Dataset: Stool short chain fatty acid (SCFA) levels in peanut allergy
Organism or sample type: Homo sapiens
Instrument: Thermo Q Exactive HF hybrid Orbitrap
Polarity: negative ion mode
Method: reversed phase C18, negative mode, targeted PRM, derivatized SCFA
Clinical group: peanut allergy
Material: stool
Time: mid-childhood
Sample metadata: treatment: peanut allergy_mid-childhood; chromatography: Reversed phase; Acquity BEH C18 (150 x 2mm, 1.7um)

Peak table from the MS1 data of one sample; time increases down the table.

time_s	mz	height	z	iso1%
564	209.9181	9.6e3	-	-
564	383.1425	9.4e3	-	-
564	395.0717	8.2e3	-	-
564	255.0327	8.2e3	-	-
564	167.8356	8.2e3	-	-
564	245.0916	6.7e3	-	-
564	493.1486	9.8e3	-	-
564	429.0559	9.0e3	-	-
564	428.9775	7.4e3	-	-
564	224.9120	6.5e3	-	-
564	311.1492	6.4e3	-	-
564	184.8945	6.1e3	-	-
564	339.9081	8.4e3	-	-
564	342.9470	7.9e3	-	-
564	295.8813	6.6e3	-	-
564	199.0967	9.2e3	-	-
564	159.9807	7.5e3	-	-
564	165.9295	7.1e3	-	-
565	160.9343	1.4e4	-	-
565	318.8743	1.3e4	-	-
565	285.1703	9.2e3	-	-
565	322.9038	7.9e3	-	-
565	215.0090	2.1e4	-	-
565	322.8863	1.6e4	-	-
565	165.8932	1.0e4	-	-
565	210.9363	9.8e3	-	-
565	313.1279	8.7e3	-	-
565	388.8778	6.5e3	-	-
565	287.1496	6.1e3	-	-
565	266.9941	6.0e3	-	-
565	163.8962	2.7e4	-	-
565	349.9369	2.4e4	-	-
565	261.8505	2.0e4	-	-
565	265.8895	1.7e4	-	-
565	208.0607	1.3e4	-	-
565	324.8818	1.3e4	-	-
565	241.8819	1.1e4	-	-
565	394.8911	8.0e3	-	-
565	244.9849	7.2e3	-	-
565	249.9341	6.4e3	-	-
565	345.1543	6.2e3	-	-
566	383.2071	2.1e4	-	-
566	174.9962	1.6e4	-	-
566	340.2027	1.5e4	-	-
566	362.9021	6.7e3	-	-
566	154.9950	6.3e3	-	-
566	490.0959	1.2e4	-	-
566	345.1703	1.1e4	-	-
566	399.9194	8.2e3	-	-
566	263.8889	7.2e3	-	-
566	325.1652	6.3e3	-	-
566	265.8505	1.8e4	-	-
566	337.2016	1.6e4	-	-
566	203.0554	7.9e3	-	-
567	396.8905	1.8e4	-	-
567	242.8743	1.3e4	-	-
567	495.0879	1.2e4	-	-
567	185.0057	1.0e4	-	-
567	463.0772	6.8e3	-	-
567	300.0985	1.5e4	-	-
567	277.1837	1.2e4	-	-
567	312.9349	7.8e3	-	-
567	405.1892	6.9e3	-	-
567	342.1457	9.5e3	-	-
568	415.1372	1.1e4	-	-
568	369.1372	9.4e3	-	-
568	459.1268	8.4e3	-	-
568	259.1183	6.8e3	-	-
568	214.1067	6.3e3	-	-
568	174.9145	1.4e4	-	-
568	394.1745	1.1e4	-	-
568	382.1302	9.6e3	-	-
568	327.1796	2.3e4	-	-
568	439.1401	2.2e4	-	-
568	227.1281	1.4e4	-	-
568	243.9555	8.3e3	-	-
568	369.1267	8.2e3	-	-
568	187.1329	7.2e3	-	-
569	265.1474	1.7e4	-	-
569	423.0987	1.3e4	-	-
569	432.8646	7.9e3	-	-
569	299.1593	1.6e4	-	-
570	173.1172	2.7e4	-	-
570	196.1162	2.1e4	-	-
570	208.9335	2.0e4	-	-
570	200.9854	1.9e4	-	-
570	218.9815	1.8e4	-	-
570	333.0150	2.6e4	-	-
570	376.0129	2.5e4	-	-
570	257.1391	2.4e4	-	-
570	223.1273	2.3e4	-	-
570	174.9964	2.2e4	-	-
570	382.0495	2.0e4	-	-
570	328.1666	1.5e4	-	-
571	277.0138	2.7e4	-	-
571	339.0185	2.7e4	-	-
571	294.9146	2.6e4	-	-
571	355.1699	2.5e4	-	-
571	228.9630	2.4e4	-	-
571	180.9286	1.4e4	-	-
571	298.9428	2.8e4	-	-
571	356.1615	2.6e4	-	-
571	255.9214	2.6e4	-	-
571	277.1778	2.6e4	-	-
571	174.9135	2.4e4	-	-
572	303.1156	2.6e4	-	-
572	254.9164	2.4e4	-	-
572	237.1006	2.0e4	-	-
572	276.0902	1.6e4	-	-
572	246.9645	1.5e4	-	-
572	297.2447	2.0e4	-	-
572	181.0155	1.1e4	-	-
573	248.9181	2.6e4	-	-
573	181.9461	2.1e4	-	-
573	156.9240	2.0e4	-	-
573	381.1349	1.5e4	-	-
573	379.9214	1.4e4	-	-
573	199.0967	1.0e4	-	-
573	369.1736	8.2e3	-	-
573	164.0454	6.8e3	-	-
574	200.9323	1.6e4	-	-
574	284.9243	1.3e4	-	-
574	218.9337	1.0e4	-	-
574	242.1755	9.6e3	-	-
574	389.8911	7.8e3	-	-
574	297.0800	7.3e3	-	-
574	337.8885	7.0e3	-	-
574	236.8870	8.8e3	-	-
574	369.1268	8.5e3	-	-
574	151.0388	1.3e4	-	-
574	308.1559	1.1e4	-	-
574	379.2333	9.3e3	-	-
574	432.8648	9.2e3	-	-
574	398.8861	8.0e3	-	-
575	257.1753	9.2e3	-	-
575	294.8849	1.2e4	-	-
575	154.9950	9.3e3	-	-
575	187.1330	8.6e3	-	-
575	159.9807	8.6e3	-	-
575	399.9193	7.7e3	-	-
575	438.8734	1.1e4	-	-
575	385.1323	9.7e3	-	-
575	203.0555	8.8e3	-	-
575	445.0832	7.4e3	-	-
575	287.1286	6.9e3	-	-
575	197.8070	6.2e3	-	-
575	237.8971	6.2e3	-	-
575	174.9141	1.6e4	-	-
575	323.1495	1.3e4	-	-
575	180.9291	9.5e3	-	-
575	235.8615	7.9e3	-	-
576	297.0618	2.3e4	-	-
576	196.9456	1.2e4	-	-
576	291.8834	1.2e4	-	-
576	279.0846	1.0e4	-	-
576	187.8726	7.3e3	-	-
576	218.9696	6.9e3	-	-
576	219.9493	6.7e3	-	-
576	197.1538	1.8e4	-	-
576	239.1878	7.2e3	-	-
576	288.9141	7.4e3	-	-
576	234.1574	6.3e3	-	-
576	259.1184	6.1e3	-	-
577	265.9102	7.1e3	-	-
577	386.8616	6.6e3	-	-
577	201.0759	6.2e3	-	-
577	379.2333	7.9e3	-	-
577	441.1160	6.7e3	-	-
577	180.0404	6.4e3	-	-
577	309.1316	1.2e4	-	-
577	171.9796	1.0e4	-	-
577	168.0291	9.5e3	-	-
577	254.9204	8.9e3	-	-
577	437.8480	7.2e3	-	-
577	219.8447	6.9e3	-	-
577	320.8704	6.5e3	-	-
578	345.1549	2.1e4	-	-
578	181.9309	7.0e3	-	-
578	373.9045	6.1e3	-	-
578	174.0010	6.4e3	-	-
578	190.9036	6.3e3	-	-
578	243.1595	6.2e3	-	-
578	305.9172	8.9e3	-	-
578	307.1160	7.9e3	-	-
578	287.1498	6.5e3	-	-
578	245.1024	6.4e3	-	-
578	212.1001	6.1e3	-	-
578	318.0614	9.4e3	-	-
578	313.1748	6.7e3	-	-
579	248.8994	1.2e4	-	-
579	411.1330	7.4e3	-	-
579	267.8864	7.2e3	-	-
579	365.8886	6.3e3	-	-
579	424.9112	6.1e3	-	-
579	174.9144	1.1e4	-	-
579	423.1456	1.1e4	-	-
579	385.8794	9.2e3	-	-
579	342.9470	9.1e3	-	-
579	363.1245	7.8e3	-	-
579	244.8875	6.6e3	-	-
579	353.2002	1.4e4	-	-
579	307.8900	9.7e3	-	-
579	464.8779	9.3e3	-	-
579	269.1391	9.2e3	-	-
579	259.1910	8.8e3	-	-
579	274.8852	7.7e3	-	-
579	426.8477	6.7e3	-	-
579	202.9601	6.5e3	-	-
579	259.9089	6.3e3	-	-
579	362.9020	6.1e3	-	-
579	377.1399	7.8e3	-	-
579	271.1548	7.5e3	-	-
579	252.8830	6.7e3	-	-
579	295.8814	6.6e3	-	-
579	458.8612	6.6e3	-	-
579	153.8673	6.2e3	-	-
580	195.0402	9.7e3	-	-
580	268.1915	9.0e3	-	-
580	254.9052	7.8e3	-	-
580	206.0563	6.7e3	-	-
580	352.9116	6.5e3	-	-
580	392.8692	6.3e3	-	-
580	444.8905	6.3e3	-	-
580	178.8143	8.2e3	-	-
580	229.9004	7.7e3	-	-
580	182.9204	6.7e3	-	-
580	383.1336	6.4e3	-	-
581	162.9113	9.3e3	-	-
581	285.1340	7.4e3	-	-
581	357.1544	6.5e3	-	-
581	297.0632	2.2e4	-	-
581	325.1655	1.5e4	-	-
581	174.9136	1.4e4	-	-
581	381.0876	8.7e3	-	-
581	360.8574	8.5e3	-	-
581	314.9236	8.1e3	-	-
581	366.8742	7.6e3	-	-
581	299.1318	6.9e3	-	-
581	234.1575	6.3e3	-	-
581	228.0952	6.3e3	-	-
581	255.0328	9.1e3	-	-
581	174.0010	6.6e3	-	-
581	440.1319	2.6e4	1	24
581	336.8555	6.0e3	-	-
582	297.0590	1.8e4	-	-
582	476.1086	1.3e4	-	-
582	315.0731	1.5e4	-	-
582	247.8896	7.4e3	-	-
582	430.8599	7.0e3	-	-
582	198.9217	6.6e3	-	-
582	244.9849	6.5e3	-	-
582	183.0265	6.2e3	-	-
582	181.0859	2.1e4	-	-
582	292.9866	7.5e3	-	-
582	399.1783	7.3e3	-	-
582	283.0853	7.0e3	-	-
582	182.9876	6.4e3	-	-
583	203.0554	8.4e3	-	-
583	317.1388	7.3e3	-	-
583	316.8964	7.0e3	-	-
583	201.0760	6.7e3	-	-
583	399.9194	6.8e3	-	-
583	398.8861	6.2e3	-	-
583	313.1749	6.2e3	-	-
583	191.0268	7.0e3	-	-
583	162.0185	6.2e3	-	-
583	431.2282	1.1e4	-	-
583	170.8321	7.1e3	-	-
583	453.8668	6.0e3	-	-
584	196.9459	1.2e4	-	-
584	286.9695	7.9e3	-	-
584	365.8885	7.5e3	-	-
584	178.8143	7.3e3	-	-
584	344.1251	6.3e3	-	-
584	227.1282	1.9e4	-	-
584	311.0956	8.1e3	-	-
584	169.8326	8.0e3	-	-
584	297.1167	1.3e4	-	-
585	297.0609	2.4e4	-	-
585	371.1892	2.0e4	-	-
585	411.1455	1.8e4	-	-
585	174.9137	1.5e4	-	-
585	255.0367	1.3e4	-	-
585	243.9556	7.1e3	-	-
585	290.9030	6.3e3	-	-
585	430.9279	6.2e3	-	-
585	417.0817	7.1e3	-	-
585	313.1749	6.1e3	-	-
586	209.0117	6.4e3	-	-
586	182.9204	6.2e3	-	-
586	181.9309	6.1e3	-	-
586	297.2458	2.3e4	-	-
586	285.1703	1.0e4	-	-
586	197.9222	7.1e3	-	-
586	385.9384	6.2e3	-	-
586	320.8705	6.1e3	-	-
586	366.9302	7.6e3	-	-
587	369.1736	8.3e3	-	-
587	253.9546	9.7e3	-	-
587	285.0473	8.7e3	-	-
587	384.8841	7.7e3	-	-
587	341.1956	7.6e3	-	-
587	444.8906	7.0e3	-	-
587	256.8458	6.1e3	-	-
587	295.8813	6.0e3	-	-
588	297.2438	2.7e4	-	-
588	471.2416	2.5e4	1	26
588	341.1600	8.7e3	-	-
588	199.9388	7.1e3	-	-
588	252.8831	6.2e3	-	-
588	267.8865	6.0e3	-	-
588	160.9142	1.1e4	-	-
588	274.8854	6.9e3	-	-
588	295.1369	7.7e3	-	-
588	362.9021	6.2e3	-	-
588	327.1443	6.1e3	-	-
588	172.9830	1.4e4	-	-
588	283.1006	1.0e4	-	-
588	200.9972	6.8e3	-	-
588	313.1748	6.2e3	-	-
589	315.1597	8.4e3	-	-
589	178.8142	7.0e3	-	-
589	234.9757	7.1e3	-	-
589	390.1667	1.1e4	-	-
589	383.2071	1.0e4	-	-
589	185.0809	8.9e3	-	-
589	424.1019	6.5e3	-	-
589	389.8911	7.0e3	-	-
589	259.9090	6.6e3	-	-
590	425.1249	1.1e4	-	-
590	203.0555	8.2e3	-	-
590	359.1704	7.4e3	-	-
590	182.9204	7.3e3	-	-
590	403.8779	7.1e3	-	-
590	286.9695	6.7e3	-	-
590	164.0454	6.4e3	-	-
590	455.1418	6.4e3	-	-
590	385.9385	8.1e3	-	-
591	187.9408	7.4e3	-	-
591	200.1283	6.7e3	-	-
591	322.9038	6.2e3	-	-
591	154.9950	6.9e3	-	-
591	313.1113	6.6e3	-	-
591	202.9601	6.6e3	-	-
591	357.1544	6.3e3	-	-
591	175.0601	6.1e3	-	-
591	385.1219	9.3e3	-	-
591	235.8608	8.4e3	-	-
591	176.8163	7.1e3	-	-
591	244.9849	7.1e3	-	-
591	162.0185	6.5e3	-	-
592	366.9786	2.1e4	-	-
592	271.0855	2.1e4	-	-
592	368.9763	1.6e4	-	-
592	178.8143	8.4e3	-	-
592	352.9116	7.3e3	-	-
592	409.1663	7.2e3	-	-
592	336.8555	6.4e3	-	-
592	393.1408	6.3e3	-	-
592	365.8884	1.0e4	-	-
592	367.1459	9.3e3	-	-
592	370.0132	9.0e3	-	-
592	316.0933	8.9e3	-	-
592	437.8479	7.8e3	-	-
592	309.8561	7.6e3	-	-
592	455.1419	7.2e3	-	-
592	482.9980	7.1e3	-	-
592	356.1252	6.7e3	-	-
592	201.0759	6.4e3	-	-
592	255.1057	6.1e3	-	-
592	430.8601	8.1e3	-	-
592	457.1213	7.6e3	-	-
592	239.9345	6.8e3	-	-
592	274.8853	6.6e3	-	-
592	189.8697	6.4e3	-	-
592	458.8613	6.2e3	-	-
593	307.0679	2.8e4	-	-
593	439.1403	1.8e4	-	-
593	275.9058	7.3e3	-	-
593	228.9596	7.3e3	-	-
593	411.1330	7.1e3	-	-
593	290.9030	7.0e3	-	-
593	327.9735	6.9e3	-	-
593	343.1755	6.8e3	-	-
593	182.9876	6.5e3	-	-
593	254.9052	6.3e3	-	-
593	485.0692	7.2e3	-	-
593	411.8932	6.3e3	-	-
593	190.9036	7.7e3	-	-
593	174.0010	7.5e3	-	-
593	283.1370	7.1e3	-	-
594	263.8891	7.7e3	-	-
594	234.1575	7.2e3	-	-
594	174.9959	1.5e4	-	-
594	165.9295	7.3e3	-	-
594	342.8724	6.9e3	-	-
594	320.8705	6.8e3	-	-
594	316.9055	6.8e3	-	-
594	379.1759	1.4e4	-	-
594	180.9302	7.8e3	-	-
